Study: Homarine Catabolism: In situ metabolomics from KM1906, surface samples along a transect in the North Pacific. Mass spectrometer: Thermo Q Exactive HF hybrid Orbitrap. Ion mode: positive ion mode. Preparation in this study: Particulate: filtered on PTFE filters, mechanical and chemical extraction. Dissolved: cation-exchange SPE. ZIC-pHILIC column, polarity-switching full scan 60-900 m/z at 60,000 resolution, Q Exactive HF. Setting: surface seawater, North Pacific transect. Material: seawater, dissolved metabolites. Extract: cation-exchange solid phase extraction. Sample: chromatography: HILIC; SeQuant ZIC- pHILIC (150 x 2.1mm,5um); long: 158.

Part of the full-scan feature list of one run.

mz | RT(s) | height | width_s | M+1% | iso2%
422.870 | 850 | 2.6e4 | 18 | - | -
401.887 | 850 | 2.5e4 | 13 | - | -
141.091 | 850 | 1.8e4 | 13 | - | -
101.060 | 850 | 1.8e4 | 89 | - | -
452.881 | 850 | 1.7e4 | 13 | - | -
380.924 | 850 | 1.7e4 | 6 | - | -
208.935 | 850 | 1.6e4 | 15 | - | -
174.113 | 850 | 1.5e4 | 43 | - | -
356.881 | 851 | 2.0e4 | 12 | - | -
402.884 | 851 | 1.6e4 | 13 | - | -
196.941 | 852 | 3.6e4 | 9 | - | -
244.933 | 852 | 1.5e4 | 11 | - | -
314.147 | 852 | 1.5e4 | 40 | - | -
230.917 | 853 | 2.8e4 | 10 | - | -
217.007 | 853 | 2.2e4 | 9 | - | -
191.958 | 853 | 1.8e4 | 8 | - | -
172.923 | 853 | 1.5e4 | 7 | - | -
475.894 | 853 | 1.5e4 | 13 | - | -
232.985 | 854 | 4.1e4 | 11 | - | -
246.005 | 854 | 3.3e4 | 12 | - | -
231.951 | 854 | 2.7e4 | 8 | - | -
175.993 | 854 | 2.1e4 | 8 | - | -
190.924 | 854 | 1.9e4 | 7 | - | -
262.913 | 855 | 1.8e4 | 5 | - | -
276.898 | 856 | 4.0e4 | 7 | - | -
254.916 | 856 | 2.0e4 | 7 | - | -
420.878 | 857 | 3.8e4 | 7 | - | -
206.931 | 857 | 1.7e4 | 6 | - | -
204.913 | 857 | 5.7e4 | 9 | - | -
498.856 | 857 | 3.8e4 | 9 | 28 | -
304.899 | 857 | 3.6e4 | 8 | - | -
267.986 | 857 | 3.1e4 | 13 | - | -
224.022 | 857 | 2.7e4 | 14 | - | -
166.917 | 857 | 2.2e4 | 9 | - | -
289.925 | 857 | 2.2e4 | 6 | - | -
520.837 | 857 | 1.9e4 | 6 | - | -
311.908 | 857 | 1.9e4 | 8 | - | -
240.957 | 858 | 5.8e4 | 10 | - | -
239.923 | 858 | 4.0e4 | 8 | - | -
180.895 | 858 | 3.6e4 | 9 | - | -
241.049 | 858 | 2.1e4 | 16 | - | -
319.880 | 858 | 2.1e4 | 7 | - | -
223.945 | 858 | 2.1e4 | 7 | - | -
342.901 | 858 | 2.0e4 | 8 | - | -
306.852 | 858 | 1.9e4 | 6 | - | -
618.804 | 858 | 1.9e4 | 6 | - | -
205.947 | 858 | 1.7e4 | 8 | - | -
113.060 | 858 | 1.7e4 | 43 | - | -
284.870 | 859 | 7.6e4 | 7 | - | -
340.866 | 859 | 4.8e4 | 9 | - | -
278.862 | 859 | 4.7e4 | 8 | - | -
158.913 | 859 | 4.1e4 | 9 | - | -
338.924 | 859 | 4.0e4 | 8 | - | -
264.884 | 859 | 4.0e4 | 8 | - | -
144.935 | 859 | 3.1e4 | 9 | - | -
520.356 | 859 | 2.4e4 | 9 | - | -
373.950 | 859 | 2.1e4 | 15 | - | -
404.819 | 859 | 2.1e4 | 6 | - | -
276.976 | 859 | 1.5e4 | 11 | - | -
102.034 | 859 | 1.5e4 | 11 | - | -
166.015 | 860 | 5.8e4 | 27 | - | -
297.898 | 860 | 3.7e4 | 7 | - | -
417.847 | 860 | 2.8e4 | 9 | - | -
497.832 | 860 | 2.7e4 | 8 | - | -
460.815 | 860 | 2.2e4 | 8 | - | -
198.149 | 860 | 1.8e4 | 131 | - | -
261.943 | 860 | 1.7e4 | 26 | - | -
358.202 | 860 | 1.5e4 | 52 | - | -
285.964 | 861 | 6.2e4 | 10 | - | -
377.882 | 861 | 5.2e4 | 7 | - | -
405.914 | 861 | 3.1e4 | 10 | - | -
502.787 | 861 | 3.0e4 | 5 | - | -
224.979 | 861 | 2.6e4 | 10 | - | -
371.865 | 861 | 2.2e4 | 9 | - | -
259.929 | 861 | 1.9e4 | 22 | - | -
491.815 | 861 | 1.9e4 | 7 | - | -
401.870 | 861 | 1.6e4 | 5 | - | -
384.833 | 861 | 1.5e4 | 10 | - | -
251.985 | 862 | 2.1e4 | 114 | - | -
606.809 | 862 | 1.9e4 | 8 | - | -
455.860 | 862 | 1.6e4 | 9 | - | -
185.117 | 862 | 1.6e4 | 14 | - | -
243.992 | 862 | 1.5e4 | 22 | - | -
254.973 | 863 | 2.0e4 | 20 | - | -
171.102 | 863 | 1.8e4 | 12 | - | -
303.915 | 863 | 1.6e4 | 9 | - | -
101.060 | 863 | 1.5e4 | 36 | - | -
235.951 | 864 | 6.2e4 | 22 | - | -
179.010 | 864 | 4.8e4 | 22 | - | -
60.058 | 864 | 3.0e4 | 51 | - | -
142.061 | 865 | 5.9e4 | 327 | - | -
722.864 | 865 | 3.0e4 | 17 | - | -
161.059 | 865 | 2.3e4 | 20 | - | -
281.009 | 865 | 2.0e4 | 20 | - | -
227.274 | 865 | 1.8e4 | 33 | - | -
440.994 | 865 | 1.7e4 | 13 | - | -
717.909 | 866 | 5.6e4 | 16 | - | -
486.860 | 866 | 3.3e4 | 12 | - | -
601.853 | 866 | 2.4e4 | 18 | - | -
832.903 | 866 | 2.1e4 | 14 | - | -
241.060 | 866 | 1.5e4 | 37 | - | -
599.956 | 867 | 2.8e4 | 14 | - | -
465.926 | 867 | 2.4e4 | 15 | - | -
711.892 | 867 | 2.2e4 | 13 | - | -
166.050 | 867 | 2.1e4 | 126 | - | -
575.977 | 867 | 1.7e4 | 10 | - | -
489.917 | 867 | 1.6e4 | 15 | - | -
128.144 | 867 | 1.6e4 | 11 | - | -
360.181 | 867 | 1.6e4 | 19 | - | -
276.053 | 867 | 1.5e4 | 16 | - | -
596.898 | 868 | 2.6e4 | 16 | - | -
595.000 | 868 | 2.5e4 | 14 | - | -
140.107 | 868 | 1.9e4 | 14 | - | -
325.999 | 868 | 1.5e4 | 12 | - | -
827.948 | 869 | 3.8e4 | 13 | - | -
77.039 | 869 | 3.6e4 | 25 | - | -
822.992 | 869 | 3.0e4 | 9 | - | -
350.945 | 869 | 1.7e4 | 7 | - | -
127.087 | 869 | 1.6e4 | 28 | - | -
481.904 | 870 | 3.5e4 | 19 | - | -
250.018 | 870 | 2.9e4 | 14 | - | -
480.006 | 870 | 2.0e4 | 8 | - | -
125.082 | 870 | 1.5e4 | 36 | - | -
251.991 | 871 | 6.9e4 | 176 | - | -
411.056 | 871 | 2.1e4 | 33 | - | -
714.951 | 871 | 2.0e4 | 13 | - | -
719.906 | 871 | 1.9e4 | 14 | - | -
369.967 | 871 | 1.8e4 | 17 | - | -
227.271 | 872 | 1.5e4 | 9 | - | -
135.024 | 873 | 2.7e4 | 12 | - | -
709.995 | 873 | 2.4e4 | 10 | - | -
716.847 | 873 | 2.4e4 | 15 | - | -
365.012 | 873 | 2.0e4 | 10 | - | -
366.910 | 873 | 3.9e4 | 19 | - | -
484.962 | 873 | 2.2e4 | 14 | - | -
124.042 | 873 | 1.7e4 | 10 | - | -
115.051 | 873 | 1.7e4 | 112 | - | -
445.949 | 874 | 2.4e4 | 18 | - | -
330.954 | 874 | 1.9e4 | 28 | - | -
120.957 | 874 | 1.8e4 | 17 | - | -
176.962 | 874 | 1.7e4 | 28 | - | -
130.061 | 874 | 1.6e4 | 14 | - | -
602.915 | 875 | 6.5e4 | 19 | - | -
604.911 | 875 | 1.7e4 | 14 | - | -
211.004 | 875 | 1.7e4 | 33 | - | -
491.815 | 875 | 1.5e4 | 8 | - | -
487.921 | 876 | 7.9e4 | 18 | - | -
372.927 | 876 | 6.8e4 | 21 | - | -
607.871 | 876 | 4.1e4 | 8 | - | -
450.905 | 876 | 2.9e4 | 14 | - | -
612.826 | 876 | 2.2e4 | 6 | - | -
335.910 | 876 | 2.2e4 | 8 | - | -
407.936 | 876 | 1.8e4 | 17 | - | -
470.881 | 876 | 1.7e4 | 19 | - | -
223.977 | 877 | 6.6e4 | 134 | - | -
292.942 | 877 | 4.6e4 | 9 | - | -
492.877 | 877 | 4.6e4 | 6 | - | -
244.024 | 877 | 4.4e4 | 11 | - | -
412.892 | 877 | 2.8e4 | 9 | - | -
333.969 | 877 | 2.7e4 | 11 | - | -
497.831 | 877 | 2.3e4 | 8 | - | -
202.997 | 877 | 2.2e4 | 13 | - | -
139.979 | 877 | 1.8e4 | 18 | - | -
401.870 | 877 | 1.6e4 | 6 | - | -
727.820 | 877 | 1.6e4 | 5 | - | -
210.197 | 877 | 1.5e4 | 97 | - | -
139.076 | 877 | 1.5e4 | 46 | - | -
185.154 | 877 | 1.5e4 | 13 | - | -
240.906 | 878 | 6.0e4 | 12 | - | -
377.882 | 878 | 5.7e4 | 7 | - | -
278.862 | 878 | 4.4e4 | 10 | - | -
502.787 | 878 | 2.7e4 | 6 | - | -
405.913 | 878 | 2.7e4 | 7 | - | -
303.915 | 878 | 1.9e4 | 8 | - | -
322.947 | 878 | 1.6e4 | 7 | - | -
297.898 | 879 | 4.0e4 | 7 | - | -
276.976 | 879 | 3.4e4 | 11 | - | -
460.815 | 879 | 2.5e4 | 9 | - | -
374.943 | 879 | 2.2e4 | 6 | - | -
236.985 | 879 | 2.1e4 | 12 | - | -
396.926 | 879 | 1.7e4 | 5 | - | -
281.983 | 879 | 1.7e4 | 7 | - | -
455.860 | 879 | 1.7e4 | 9 | - | -
212.165 | 879 | 1.5e4 | 210 | - | -
185.117 | 879 | 1.5e4 | 5 | - | -
284.870 | 880 | 7.7e4 | 9 | - | -
218.975 | 880 | 6.0e4 | 28 | - | -
338.924 | 880 | 3.9e4 | 8 | - | -
264.884 | 880 | 3.6e4 | 8 | - | -
319.880 | 880 | 2.8e4 | 10 | - | -
520.356 | 880 | 2.7e4 | 8 | - | -
241.004 | 880 | 1.8e4 | 115 | - | -
341.862 | 880 | 1.6e4 | 5 | - | -
240.957 | 881 | 6.9e4 | 10 | - | -
378.905 | 881 | 3.6e4 | 15 | - | -
300.928 | 881 | 3.2e4 | 15 | - | -
306.852 | 881 | 2.4e4 | 7 | - | -
354.051 | 881 | 1.8e4 | 17 | - | -
404.820 | 881 | 1.7e4 | 8 | - | -
618.804 | 881 | 1.7e4 | 7 | - | -
